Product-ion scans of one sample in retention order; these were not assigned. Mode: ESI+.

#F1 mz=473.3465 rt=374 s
{"mz": [111.120, 127.100, 163.071, 207.133, 209.116, 213.109, 221.055, 233.062, 233.093, 233.114, 234.182, 246.175, 261.101, 276.177, 391.138, 455.334, 457.337, 458.318, 471.140, 471.301, 471.332, 473.341], "i": [1, 1, 3, 1, 1, 1, 1, 2, 1, 1, 1, 1, 2, 1, 2, 2, 2, 2, 6, 4, 3, 100]}

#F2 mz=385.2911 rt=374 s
{"mz": [95.084, 97.065, 99.085, 161.129, 177.116, 185.080, 193.190, 201.103, 238.232, 247.227, 262.097, 265.164, 290.249, 328.299, 339.260, 349.289, 352.270, 367.293, 378.207, 383.246, 383.271, 385.288], "i": [2, 2, 2, 2, 1, 2, 2, 2, 1, 1, 2, 1, 1, 1, 2, 1, 1, 2, 2, 1, 3, 100]}

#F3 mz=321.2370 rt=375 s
{"mz": [97.101, 134.089, 138.141, 157.129, 186.152, 228.141, 263.196, 273.125, 275.142, 279.037, 281.200, 281.240, 282.172, 298.118, 303.138, 303.232, 305.201, 319.129, 319.153, 319.221, 319.317, 321.237], "i": [6, 4, 3, 3, 6, 3, 3, 4, 3, 4, 3, 7, 3, 3, 3, 11, 4, 5, 3, 16, 4, 100]}

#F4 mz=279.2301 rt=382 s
{"mz": [93.071, 95.088, 109.103, 121.070, 121.100, 127.117, 135.115, 137.130, 141.127, 153.092, 153.126, 163.117, 173.138, 177.106, 181.160, 183.134, 191.081, 233.123, 251.243, 261.217, 263.239, 277.211], "i": [77, 100, 99, 48, 50, 44, 71, 59, 50, 46, 78, 44, 63, 55, 65, 53, 47, 47, 76, 85, 71, 96]}

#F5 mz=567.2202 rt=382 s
{"mz": [95.084, 133.067, 161.130, 163.036, 171.130, 173.074, 239.093, 241.219, 305.239, 309.234, 347.028, 347.107, 348.112, 381.200, 397.247, 445.181, 549.310, 551.396, 564.358, 565.300, 565.337, 567.215], "i": [3, 3, 3, 3, 4, 3, 3, 6, 3, 3, 4, 10, 5, 5, 3, 15, 5, 3, 3, 5, 11, 100]}

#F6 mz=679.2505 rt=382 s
{"mz": [133.087, 335.257, 337.102, 338.099, 339.112, 341.270, 345.157, 364.949, 365.134, 366.050, 366.139, 366.266, 367.144, 379.145, 380.144, 381.217, 382.234, 389.172, 661.430, 676.397, 677.336, 677.446], "i": [3, 1, 44, 6, 2, 1, 1, 1, 100, 2, 17, 1, 4, 3, 6, 2, 1, 1, 2, 3, 3, 14]}

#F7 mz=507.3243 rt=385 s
{"mz": [85.099, 105.069, 113.037, 113.113, 133.084, 177.112, 210.117, 211.097, 221.130, 233.125, 271.256, 287.148, 296.241, 305.209, 312.241, 317.171, 317.206, 327.198, 334.183, 393.249, 505.311, 507.328], "i": [4, 2, 2, 3, 9, 9, 2, 3, 3, 3, 3, 3, 2, 3, 3, 5, 3, 4, 3, 2, 14, 100]}

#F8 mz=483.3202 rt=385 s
{"mz": [133.079, 137.095, 167.114, 189.103, 199.133, 210.119, 221.142, 277.178, 277.218, 278.218, 279.206, 291.201, 295.225, 296.230, 359.205, 443.340, 463.317, 465.338, 465.378, 472.288, 481.321, 481.361], "i": [10, 15, 13, 13, 12, 14, 11, 15, 37, 13, 12, 29, 100, 41, 23, 14, 11, 13, 31, 15, 27, 17]}

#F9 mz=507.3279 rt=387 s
{"mz": [87.040, 89.056, 111.145, 133.085, 149.061, 155.086, 161.105, 195.123, 221.136, 232.038, 239.144, 271.261, 313.017, 319.219, 327.188, 387.264, 483.806, 487.317, 505.267, 505.314, 505.349, 507.327], "i": [4, 6, 4, 20, 4, 4, 4, 5, 5, 4, 9, 7, 4, 5, 12, 5, 5, 6, 7, 10, 4, 100]}

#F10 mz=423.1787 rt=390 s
{"mz": [89.049, 95.085, 109.096, 133.083, 137.094, 151.067, 151.096, 177.109, 221.120, 239.150, 239.271, 240.144, 271.236, 301.156, 329.697, 367.262, 371.239, 407.335, 420.230, 421.270, 421.348, 423.180], "i": [7, 11, 8, 34, 8, 7, 12, 16, 10, 50, 9, 9, 11, 9, 9, 8, 9, 16, 8, 13, 47, 100]}

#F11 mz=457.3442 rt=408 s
{"mz": [88.037, 121.055, 125.057, 135.114, 143.074, 151.108, 191.183, 220.177, 275.109, 317.202, 325.116, 393.308, 399.312, 414.390, 419.274, 438.353, 439.297, 441.391, 455.304, 455.329, 455.356, 457.342], "i": [3, 3, 2, 3, 2, 2, 2, 2, 2, 2, 2, 5, 3, 3, 2, 6, 7, 2, 4, 3, 3, 100]}

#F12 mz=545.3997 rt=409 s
{"mz": [227.107, 233.078, 237.156, 245.130, 246.149, 249.113, 337.102, 338.109, 345.152, 375.160, 413.346, 431.231, 487.294, 487.372, 488.339, 509.381, 525.386, 528.404, 530.396, 543.302, 543.365, 543.398], "i": [42, 25, 18, 25, 24, 18, 100, 24, 19, 24, 21, 28, 42, 29, 20, 32, 21, 19, 19, 26, 52, 36]}

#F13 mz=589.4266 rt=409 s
{"mz": [95.090, 125.084, 163.072, 175.153, 233.090, 275.112, 295.223, 297.248, 409.253, 409.293, 409.341, 410.331, 411.345, 413.381, 414.383, 427.353, 431.265, 485.090, 559.253, 573.415, 587.394, 589.424], "i": [2, 2, 5, 2, 2, 2, 2, 2, 2, 2, 13, 4, 3, 3, 3, 3, 2, 2, 2, 2, 5, 100]}

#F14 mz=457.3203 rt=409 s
{"mz": [106.057, 109.065, 113.135, 143.089, 154.090, 171.117, 172.091, 231.133, 231.164, 247.232, 258.190, 263.233, 328.137, 421.246, 437.310, 437.347, 437.374, 438.306, 438.351, 439.325, 441.327, 455.346], "i": [27, 31, 27, 27, 33, 26, 34, 27, 24, 26, 26, 25, 30, 40, 33, 26, 28, 47, 59, 43, 55, 100]}

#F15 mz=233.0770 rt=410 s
{"mz": [232.841, 233.040, 233.076, 233.165, 233.190], "i": [8, 15, 100, 2, 5]}

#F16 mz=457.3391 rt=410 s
{"mz": [111.118, 145.099, 147.119, 183.147, 197.132, 217.149, 229.162, 233.144, 243.109, 259.169, 271.079, 295.160, 327.147, 397.285, 399.317, 438.354, 439.343, 439.390, 441.315, 449.315, 455.349, 457.334], "i": [2, 2, 2, 2, 2, 2, 2, 2, 2, 2, 4, 2, 2, 3, 2, 8, 4, 2, 2, 2, 8, 100]}

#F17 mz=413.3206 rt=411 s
{"mz": [81.068, 115.075, 125.092, 135.116, 152.051, 161.135, 179.172, 187.139, 189.133, 211.204, 223.166, 256.226, 264.227, 271.201, 297.237, 367.336, 395.360, 396.309, 397.230, 411.330, 411.362, 413.321], "i": [3, 2, 2, 2, 2, 3, 2, 2, 3, 2, 3, 3, 2, 2, 2, 3, 2, 2, 2, 2, 4, 100]}

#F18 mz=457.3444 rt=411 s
{"mz": [85.100, 97.064, 158.135, 161.132, 189.161, 203.145, 207.169, 223.150, 229.151, 230.160, 233.155, 247.159, 275.061, 279.228, 420.356, 423.340, 425.296, 437.322, 438.354, 439.338, 455.352, 457.347], "i": [1, 2, 1, 1, 3, 1, 6, 2, 5, 1, 1, 2, 1, 2, 1, 2, 1, 2, 5, 2, 21, 100]}

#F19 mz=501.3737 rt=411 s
{"mz": [126.105, 163.078, 177.111, 197.142, 201.153, 248.168, 272.166, 283.092, 309.169, 319.111, 362.141, 378.282, 444.340, 482.404, 485.340, 486.336, 487.285, 499.171, 499.306, 499.355, 499.378, 501.376], "i": [2, 2, 2, 2, 3, 2, 2, 2, 5, 3, 2, 2, 2, 2, 2, 2, 2, 7, 3, 5, 4, 100]}

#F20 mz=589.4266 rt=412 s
{"mz": [157.058, 231.256, 233.070, 234.086, 237.152, 277.220, 287.196, 293.165, 297.179, 323.234, 373.107, 382.229, 409.279, 409.355, 435.342, 475.140, 485.354, 569.455, 570.358, 587.378, 587.436, 589.423], "i": [3, 2, 7, 3, 3, 2, 3, 3, 2, 3, 3, 3, 3, 5, 3, 3, 3, 3, 3, 4, 4, 100]}

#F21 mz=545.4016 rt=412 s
{"mz": [98.108, 142.083, 189.166, 213.111, 227.123, 233.077, 235.131, 251.145, 277.080, 311.209, 337.103, 338.107, 376.142, 431.290, 467.240, 483.363, 487.310, 510.377, 543.331, 543.356, 543.399, 545.404], "i": [2, 3, 2, 2, 6, 2, 2, 2, 2, 3, 20, 7, 3, 2, 2, 2, 3, 4, 2, 3, 6, 100]}

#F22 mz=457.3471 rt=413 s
{"mz": [121.088, 121.103, 137.098, 199.145, 207.170, 229.157, 247.162, 275.103, 280.216, 290.182, 317.217, 385.261, 399.316, 415.288, 422.327, 437.359, 440.337, 455.263, 455.302, 455.322, 455.355, 457.349], "i": [1, 1, 2, 2, 9, 10, 2, 2, 2, 1, 2, 1, 2, 2, 2, 3, 2, 3, 6, 7, 9, 100]}

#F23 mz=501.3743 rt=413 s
{"mz": [93.070, 124.081, 125.097, 142.092, 153.118, 169.119, 233.153, 250.870, 291.120, 297.220, 309.193, 381.273, 404.721, 410.304, 443.342, 465.373, 469.367, 499.173, 499.278, 499.323, 499.351, 501.376], "i": [2, 3, 2, 3, 2, 2, 3, 3, 2, 3, 3, 2, 2, 2, 2, 2, 2, 4, 3, 5, 6, 100]}

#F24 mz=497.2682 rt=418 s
{"mz": [103.063, 123.077, 152.115, 159.083, 175.093, 180.096, 262.118, 275.161, 277.723, 283.160, 311.258, 321.185, 335.261, 337.268, 394.288, 395.276, 457.304, 457.336, 479.377, 479.397, 480.390, 495.336], "i": [31, 34, 30, 43, 47, 31, 30, 33, 35, 29, 35, 33, 31, 31, 30, 38, 71, 100, 55, 73, 44, 75]}

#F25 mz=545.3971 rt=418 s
{"mz": [85.104, 124.085, 189.097, 209.118, 227.115, 231.142, 250.114, 267.118, 335.244, 337.032, 337.098, 338.123, 345.191, 355.243, 445.270, 509.392, 542.352, 542.521, 543.236, 543.312, 543.366, 545.397], "i": [2, 2, 3, 3, 3, 2, 2, 3, 2, 2, 18, 3, 2, 2, 2, 2, 2, 2, 2, 3, 4, 100]}

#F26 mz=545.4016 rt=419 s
{"mz": [149.135, 175.155, 199.095, 233.078, 243.094, 245.110, 245.141, 267.056, 337.104, 338.078, 338.107, 341.239, 385.323, 408.331, 423.259, 464.170, 506.399, 508.412, 543.323, 543.355, 543.432, 545.401], "i": [2, 3, 2, 2, 2, 2, 3, 2, 24, 3, 3, 2, 2, 2, 2, 2, 2, 2, 3, 4, 3, 100]}

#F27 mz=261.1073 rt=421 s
{"mz": [114.105, 174.080, 175.150, 245.215, 250.254, 261.109], "i": [4, 3, 4, 3, 2, 100]}

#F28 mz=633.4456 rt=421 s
{"mz": [195.094, 261.108, 262.111, 268.138, 295.191, 317.170, 317.199, 329.181, 337.100, 338.101, 365.129, 447.360, 596.411, 613.446, 630.127, 630.230, 631.187, 631.244, 631.339, 631.395, 631.467, 633.453], "i": [2, 2, 2, 2, 2, 2, 2, 2, 9, 2, 2, 2, 2, 1, 2, 8, 2, 6, 3, 4, 5, 100]}

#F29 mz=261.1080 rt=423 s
{"mz": [224.102, 261.107], "i": [2, 100]}

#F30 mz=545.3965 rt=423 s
{"mz": [97.106, 176.140, 216.178, 233.072, 233.156, 246.155, 247.256, 253.152, 329.198, 333.266, 337.105, 338.105, 349.181, 389.265, 435.241, 467.309, 468.349, 487.310, 525.422, 542.285, 543.327, 545.400], "i": [1, 1, 1, 3, 1, 1, 1, 1, 2, 1, 15, 3, 1, 2, 1, 1, 2, 2, 1, 1, 4, 100]}

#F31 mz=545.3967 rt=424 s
{"mz": [191.096, 201.169, 217.041, 233.079, 239.046, 245.183, 266.236, 273.146, 301.139, 337.026, 337.103, 338.093, 338.108, 355.274, 483.329, 501.354, 511.391, 527.330, 527.371, 543.329, 543.398, 545.397], "i": [2, 1, 2, 3, 2, 2, 2, 2, 2, 2, 31, 3, 2, 2, 2, 2, 2, 2, 2, 3, 2, 100]}

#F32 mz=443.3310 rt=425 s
{"mz": [97.065, 137.134, 161.128, 187.109, 215.181, 231.207, 239.182, 263.124, 271.240, 273.187, 283.244, 287.258, 343.153, 397.305, 398.305, 405.347, 407.305, 423.331, 425.347, 426.339, 427.357, 441.310], "i": [49, 72, 60, 51, 49, 50, 49, 50, 53, 52, 54, 60, 78, 53, 51, 54, 57, 60, 82, 55, 90, 100]}

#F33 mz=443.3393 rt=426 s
{"mz": [121.105, 157.100, 173.093, 173.136, 183.122, 187.118, 201.154, 209.137, 213.159, 225.150, 239.159, 259.033, 267.174, 271.147, 285.190, 407.341, 425.327, 426.342, 427.364, 440.347, 441.258, 441.321], "i": [40, 36, 47, 75, 37, 44, 50, 41, 36, 34, 35, 57, 35, 47, 44, 48, 99, 39, 56, 63, 40, 100]}

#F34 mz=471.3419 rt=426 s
{"mz": [95.083, 97.069, 123.083, 143.052, 143.073, 189.104, 191.078, 217.156, 241.197, 261.105, 273.254, 293.281, 353.312, 385.024, 411.367, 425.328, 453.217, 453.344, 454.353, 469.290, 469.332, 469.363], "i": [37, 22, 19, 22, 25, 21, 21, 29, 20, 34, 20, 41, 23, 20, 32, 37, 28, 100, 47, 46, 37, 22]}

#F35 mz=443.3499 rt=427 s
{"mz": [109.105, 133.102, 179.070, 201.117, 213.102, 213.133, 226.160, 233.080, 259.043, 315.257, 325.899, 329.199, 343.281, 343.317, 406.278, 409.320, 425.316, 426.352, 427.357, 441.176, 441.315, 443.348], "i": [4, 3, 4, 5, 4, 4, 5, 6, 4, 5, 4, 4, 4, 4, 3, 4, 4, 4, 4, 4, 10, 100]}

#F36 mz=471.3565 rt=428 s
{"mz": [133.104, 163.000, 167.074, 167.115, 177.105, 189.092, 189.120, 190.137, 201.161, 209.191, 240.237, 249.142, 259.211, 261.121, 271.212, 293.246, 437.354, 452.281, 452.393, 453.299, 469.181, 469.322], "i": [47, 53, 100, 47, 51, 91, 57, 51, 75, 47, 47, 57, 75, 61, 72, 73, 64, 51, 71, 89, 46, 66]}

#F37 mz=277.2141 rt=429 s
{"mz": [93.073, 115.111, 259.147, 275.202, 277.211], "i": [22, 18, 17, 11, 100]}

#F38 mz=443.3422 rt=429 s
{"mz": [137.055, 139.108, 139.137, 149.057, 150.135, 171.100, 187.122, 211.086, 225.148, 233.084, 233.190, 235.247, 270.156, 313.173, 368.313, 389.164, 409.300, 423.333, 425.320, 427.359, 441.304, 443.337], "i": [7, 5, 6, 5, 6, 8, 7, 5, 5, 10, 5, 5, 6, 6, 6, 9, 5, 6, 7, 12, 10, 100]}

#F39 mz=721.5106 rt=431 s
{"mz": [191.015, 262.186, 283.014, 290.269, 337.107, 365.134, 389.313, 405.274, 421.243, 422.258, 425.208, 430.252, 466.157, 489.369, 512.374, 606.496, 665.547, 687.468, 718.459, 718.618, 719.443, 721.510], "i": [3, 3, 3, 4, 8, 4, 3, 5, 3, 3, 3, 3, 3, 3, 3, 4, 3, 3, 4, 3, 8, 100]}

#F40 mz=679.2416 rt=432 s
{"mz": [121.106, 213.165, 223.056, 269.148, 336.973, 337.104, 338.061, 338.106, 339.092, 349.383, 365.012, 365.135, 366.058, 366.137, 367.147, 403.309, 676.423, 676.465, 677.212, 677.270, 677.369, 677.474], "i": [1, 1, 1, 2, 1, 49, 2, 7, 2, 1, 2, 100, 2, 27, 3, 1, 1, 2, 1, 1, 5, 58]}

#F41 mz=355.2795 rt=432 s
{"mz": [127.105, 149.132, 151.150, 163.127, 225.158, 261.221, 264.228, 265.237, 280.234, 296.278, 310.314, 331.249, 331.301, 333.291, 333.325, 337.329, 338.328, 339.268, 353.182, 353.213, 353.269, 355.275], "i": [13, 6, 12, 5, 6, 14, 14, 7, 8, 6, 7, 7, 18, 5, 9, 9, 6, 19, 10, 8, 29, 100]}

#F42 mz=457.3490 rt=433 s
{"mz": [147.114, 149.127, 155.105, 191.174, 230.161, 247.195, 283.170, 293.202, 299.275, 307.231, 310.318, 327.145, 365.272, 395.334, 410.337, 437.345, 439.321, 439.357, 440.364, 441.335, 455.346, 457.350], "i": [4, 4, 3, 8, 3, 3, 3, 4, 4, 3, 4, 4, 4, 12, 3, 4, 6, 7, 5, 6, 23, 100]}

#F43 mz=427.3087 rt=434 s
{"mz": [109.099, 135.121, 146.084, 151.145, 163.107, 165.160, 173.097, 189.104, 191.183, 204.173, 218.156, 225.238, 237.157, 251.179, 274.207, 305.078, 367.301, 393.347, 409.345, 411.362, 425.343, 427.314], "i": [6, 9, 7, 8, 7, 9, 9, 8, 7, 10, 7, 6, 7, 6, 7, 6, 12, 7, 13, 23, 14, 100]}

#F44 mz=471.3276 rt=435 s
{"mz": [83.085, 109.100, 169.086, 178.170, 189.119, 189.163, 191.164, 205.197, 207.088, 227.117, 241.195, 259.069, 261.111, 351.305, 361.143, 371.155, 371.201, 393.304, 411.320, 455.330, 469.330, 471.327], "i": [12, 11, 12, 11, 14, 15, 17, 13, 11, 11, 12, 11, 12, 11, 12, 11, 12, 11, 30, 31, 23, 100]}

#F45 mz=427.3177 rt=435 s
{"mz": [119.082, 121.099, 125.056, 135.111, 151.112, 163.148, 183.116, 188.123, 190.166, 213.168, 229.161, 233.176, 235.159, 248.245, 336.312, 366.317, 393.354, 409.297, 409.342, 411.348, 413.326, 425.273], "i": [44, 62, 35, 54, 38, 44, 84, 37, 39, 39, 42, 36, 41, 35, 35, 36, 64, 57, 47, 100, 56, 39]}

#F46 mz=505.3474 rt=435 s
{"mz": [149.098, 201.112, 203.120, 210.174, 223.093, 240.154, 243.073, 297.207, 297.226, 321.243, 338.160, 377.159, 411.351, 419.277, 461.265, 467.365, 487.350, 502.375, 503.260, 503.314, 503.354, 505.344], "i": [4, 4, 4, 4, 4, 5, 5, 4, 4, 4, 6, 4, 4, 4, 5, 4, 5, 24, 4, 6, 11, 100]}

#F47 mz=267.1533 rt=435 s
{"mz": [123.116, 151.072, 155.092, 207.215, 223.197, 227.174, 243.201, 267.154], "i": [21, 19, 16, 15, 19, 14, 13, 100]}

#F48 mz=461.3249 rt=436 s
{"mz": [98.104, 118.085, 158.105, 161.083, 210.152, 233.088, 246.186, 251.184, 269.221, 281.111, 301.190, 353.319, 423.382, 425.331, 440.369, 443.220, 443.352, 458.297, 458.343, 459.302, 459.330, 461.321], "i": [9, 5, 4, 6, 5, 5, 5, 6, 4, 5, 5, 4, 6, 8, 5, 6, 5, 9, 4, 14, 8, 100]}

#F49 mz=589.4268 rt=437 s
{"mz": [147.109, 157.091, 165.081, 166.108, 175.071, 183.138, 205.194, 226.227, 227.124, 255.211, 287.193, 291.152, 302.184, 337.067, 411.365, 412.371, 429.358, 430.343, 569.355, 587.277, 587.363, 589.422], "i": [7, 11, 7, 7, 8, 7, 7, 8, 9, 8, 8, 9, 8, 7, 41, 13, 9, 7, 8, 9, 8, 100]}

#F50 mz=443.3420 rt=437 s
{"mz": [134.044, 161.113, 169.076, 175.150, 179.067, 185.135, 211.153, 215.170, 237.169, 245.154, 259.035, 283.258, 290.159, 333.064, 333.115, 391.334, 397.316, 425.326, 427.353, 441.281, 441.310, 441.358], "i": [48, 49, 47, 44, 70, 46, 41, 58, 42, 54, 58, 41, 42, 52, 41, 90, 44, 90, 45, 75, 100, 62]}

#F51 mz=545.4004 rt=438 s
{"mz": [102.057, 127.146, 173.107, 189.150, 201.168, 233.060, 249.117, 291.184, 309.129, 337.102, 338.108, 339.080, 348.169, 359.229, 428.244, 465.337, 466.316, 468.347, 483.279, 543.330, 543.396, 545.400], "i": [4, 5, 3, 4, 3, 6, 3, 3, 3, 40, 6, 3, 3, 3, 3, 4, 3, 3, 3, 6, 4, 100]}

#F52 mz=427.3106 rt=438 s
{"mz": [151.093, 151.121, 163.133, 170.116, 175.086, 177.172, 188.113, 208.204, 211.141, 239.065, 263.230, 281.236, 285.186, 289.172, 289.193, 345.317, 355.282, 381.310, 383.314, 391.320, 395.376, 411.357], "i": [28, 21, 22, 24, 23, 32, 25, 21, 22, 23, 21, 31, 36, 23, 21, 21, 21, 100, 22, 21, 20, 60]}

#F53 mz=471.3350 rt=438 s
{"mz": [97.055, 137.133, 141.130, 171.141, 189.109, 191.181, 197.159, 241.161, 255.213, 261.117, 285.222, 299.255, 315.156, 327.286, 409.316, 411.323, 451.344, 453.333, 468.462, 469.261, 469.337, 471.330], "i": [9, 8, 16, 8, 10, 12, 10, 11, 11, 13, 10, 11, 9, 9, 11, 13, 13, 19, 9, 10, 37, 100]}

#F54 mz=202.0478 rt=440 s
{"mz": [173.081, 187.104, 202.047], "i": [17, 4, 100]}

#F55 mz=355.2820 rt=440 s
{"mz": [99.048, 109.085, 118.081, 121.101, 123.074, 135.114, 150.054, 243.221, 247.203, 265.246, 307.305, 312.314, 313.295, 319.300, 331.158, 331.300, 332.272, 332.305, 340.273, 353.084, 353.262, 355.277], "i": [6, 9, 9, 14, 6, 5, 10, 12, 10, 7, 7, 7, 10, 9, 7, 22, 6, 6, 10, 8, 6, 100]}

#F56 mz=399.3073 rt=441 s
{"mz": [81.039, 119.082, 139.120, 155.088, 161.125, 163.111, 185.106, 241.195, 255.205, 268.181, 277.226, 287.269, 311.297, 312.274, 338.229, 343.349, 353.307, 379.323, 397.295, 397.323, 397.374, 399.308], "i": [10, 13, 12, 13, 13, 14, 10, 12, 9, 13, 9, 13, 8, 8, 10, 15, 8, 13, 29, 20, 11, 100]}

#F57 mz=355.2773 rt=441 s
{"mz": [95.081, 96.965, 99.050, 121.106, 131.085, 179.180, 199.207, 222.056, 265.242, 301.292, 319.299, 325.312, 331.317, 332.275, 335.195, 339.239, 339.272, 340.291, 341.190, 350.310, 353.236, 353.282], "i": [92, 49, 73, 59, 69, 71, 49, 29, 73, 40, 71, 52, 69, 46, 35, 100, 100, 77, 31, 54, 92, 76]}

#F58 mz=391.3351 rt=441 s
{"mz": [103.081, 107.061, 133.092, 149.024, 173.137, 177.111, 195.097, 195.121, 209.102, 209.144, 235.215, 275.191, 277.209, 292.243, 337.259, 343.305, 345.295, 373.185, 375.292, 377.300, 389.303, 391.339], "i": [23, 22, 46, 10, 10, 15, 17, 37, 18, 16, 11, 15, 20, 9, 13, 13, 9, 14, 17, 18, 13, 100]}

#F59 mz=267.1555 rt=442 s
{"mz": [95.090, 137.134, 177.061, 209.118, 249.110, 265.252, 267.155], "i": [24, 10, 18, 6, 13, 5, 100]}

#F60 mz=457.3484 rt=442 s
{"mz": [143.067, 149.051, 157.073, 159.111, 161.096, 173.131, 183.113, 191.180, 211.120, 227.177, 274.245, 283.258, 327.120, 369.340, 380.294, 397.309, 420.292, 437.312, 439.318, 455.311, 455.344, 457.346], "i": [9, 8, 10, 10, 10, 8, 10, 9, 9, 8, 9, 12, 10, 14, 9, 11, 8, 9, 14, 15, 19, 100]}

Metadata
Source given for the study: environmental samples
Mass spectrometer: maXis
Material: soil swab near human cadaver
Setting: semi-arid steppe facility
Treatment: cadaver decomposition
Method: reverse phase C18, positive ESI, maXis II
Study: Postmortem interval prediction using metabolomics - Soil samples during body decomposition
